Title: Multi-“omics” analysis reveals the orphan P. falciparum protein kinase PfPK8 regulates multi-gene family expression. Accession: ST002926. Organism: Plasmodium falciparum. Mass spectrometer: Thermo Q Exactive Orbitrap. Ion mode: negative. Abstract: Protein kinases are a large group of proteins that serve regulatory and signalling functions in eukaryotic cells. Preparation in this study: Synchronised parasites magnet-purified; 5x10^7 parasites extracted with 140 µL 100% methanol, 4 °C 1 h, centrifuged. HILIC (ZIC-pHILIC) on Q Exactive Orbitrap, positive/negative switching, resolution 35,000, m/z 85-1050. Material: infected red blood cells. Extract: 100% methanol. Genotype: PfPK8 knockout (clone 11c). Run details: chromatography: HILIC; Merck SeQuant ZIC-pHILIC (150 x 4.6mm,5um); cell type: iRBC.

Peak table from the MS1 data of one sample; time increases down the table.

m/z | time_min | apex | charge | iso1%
170.997 | 12.45 | 5.3e4 | - | -
399.188 | 12.45 | 4.9e4 | - | -
361.975 | 12.45 | 4.6e4 | - | -
225.972 | 12.45 | 4.5e4 | - | -
96.976 | 12.47 | 3.9e5 | - | -
311.045 | 12.47 | 2.8e5 | - | -
572.080 | 12.47 | 2.3e5 | - | -
242.115 | 12.47 | 2.1e5 | - | -
631.248 | 12.47 | 1.8e5 | 1 | 34
289.104 | 12.47 | 1.1e5 | - | -
236.105 | 12.47 | 6.1e4 | - | -
292.143 | 12.47 | 5.2e4 | - | -
319.990 | 12.47 | 4.6e4 | - | -
302.136 | 12.48 | 3.9e5 | 1 | 15
199.001 | 12.48 | 1.8e5 | - | -
215.033 | 12.48 | 1.4e5 | - | -
209.995 | 12.48 | 1.2e5 | - | -
368.158 | 12.48 | 1.0e5 | - | -
249.137 | 12.48 | 7.1e4 | - | -
209.060 | 12.48 | 5.9e4 | - | -
213.989 | 12.48 | 4.7e4 | - | -
118.051 | 12.48 | 4.6e4 | - | -
248.054 | 12.50 | 4.0e5 | - | -
229.049 | 12.50 | 3.8e5 | 1 | 6
342.077 | 12.50 | 1.5e5 | - | -
435.120 | 12.50 | 1.3e5 | - | -
211.992 | 12.50 | 1.0e5 | - | -
422.214 | 12.50 | 9.3e4 | - | -
134.943 | 12.50 | 5.6e4 | - | -
371.239 | 12.50 | 5.0e4 | - | -
265.147 | 12.50 | 4.7e4 | - | -
108.902 | 12.52 | 2.4e5 | - | -
152.884 | 12.52 | 1.5e5 | - | -
304.016 | 12.52 | 1.5e5 | - | -
352.092 | 12.52 | 1.2e5 | - | -
311.169 | 12.52 | 8.9e4 | - | -
471.216 | 12.52 | 8.4e4 | - | -
205.075 | 12.52 | 8.2e4 | - | -
573.084 | 12.52 | 5.7e4 | - | -
166.975 | 12.52 | 5.7e4 | - | -
116.063 | 12.52 | 4.5e4 | - | -
282.084 | 12.53 | 4.6e5 | - | -
96.963 | 12.53 | 4.0e5 | - | -
231.099 | 12.53 | 2.8e5 | 1 | 10
96.978 | 12.53 | 2.5e5 | - | -
98.960 | 12.53 | 1.7e5 | - | -
306.013 | 12.53 | 1.3e5 | - | -
325.184 | 12.53 | 8.1e4 | - | -
279.129 | 12.53 | 5.9e4 | - | -
171.006 | 12.53 | 5.1e4 | - | -
247.061 | 12.55 | 1.2e5 | - | -
132.946 | 12.55 | 1.1e5 | - | -
456.174 | 12.55 | 9.9e4 | - | -
788.545 | 12.55 | 9.9e4 | - | -
445.700 | 12.55 | 8.7e4 | - | -
181.039 | 12.55 | 6.3e4 | - | -
316.115 | 12.57 | 2.5e5 | - | -
169.098 | 12.57 | 2.2e5 | - | -
494.189 | 12.57 | 1.9e5 | - | -
196.065 | 12.57 | 1.8e5 | - | -
388.019 | 12.57 | 5.0e4 | - | -
165.041 | 12.58 | 3.7e5 | - | -
96.976 | 12.58 | 3.4e5 | - | -
130.889 | 12.58 | 2.5e5 | 1 | 17
154.062 | 12.58 | 8.9e4 | - | -
248.033 | 12.58 | 5.9e4 | - | -
215.093 | 12.58 | 4.6e4 | - | -
166.836 | 12.60 | 2.3e5 | - | -
295.050 | 12.60 | 1.2e5 | - | -
140.976 | 12.60 | 1.0e5 | - | -
221.155 | 12.60 | 6.3e4 | - | -
283.088 | 12.60 | 5.1e4 | - | -
98.960 | 12.61 | 1.8e5 | - | -
135.945 | 12.61 | 6.3e4 | - | -
259.093 | 12.61 | 5.5e4 | - | -
110.899 | 12.63 | 1.6e5 | - | -
96.960 | 12.63 | 1.5e5 | - | -
146.867 | 12.63 | 9.3e4 | - | -
96.981 | 12.63 | 8.9e4 | - | -
193.979 | 12.63 | 6.6e4 | - | -
495.192 | 12.63 | 5.8e4 | - | -
98.956 | 12.63 | 5.4e4 | - | -
112.972 | 12.64 | 1.5e5 | - | -
142.973 | 12.64 | 1.1e5 | - | -
195.976 | 12.64 | 9.4e4 | - | -
197.973 | 12.66 | 5.9e4 | - | -
161.057 | 12.67 | 2.5e5 | - | -
128.892 | 12.67 | 2.2e5 | - | -
488.236 | 12.67 | 9.4e4 | - | -
152.030 | 12.67 | 8.2e4 | - | -
142.051 | 12.67 | 6.8e4 | - | -
700.077 | 12.67 | 6.7e4 | - | -
154.881 | 12.67 | 6.6e4 | - | -
291.210 | 12.67 | 6.1e4 | - | -
789.548 | 12.67 | 5.1e4 | - | -
134.865 | 12.69 | 3.9e5 | - | -
320.092 | 12.69 | 2.5e5 | 1 | 27
150.033 | 12.69 | 2.4e5 | - | -
136.863 | 12.69 | 1.8e5 | - | -
528.237 | 12.69 | 1.4e5 | 2 | 54
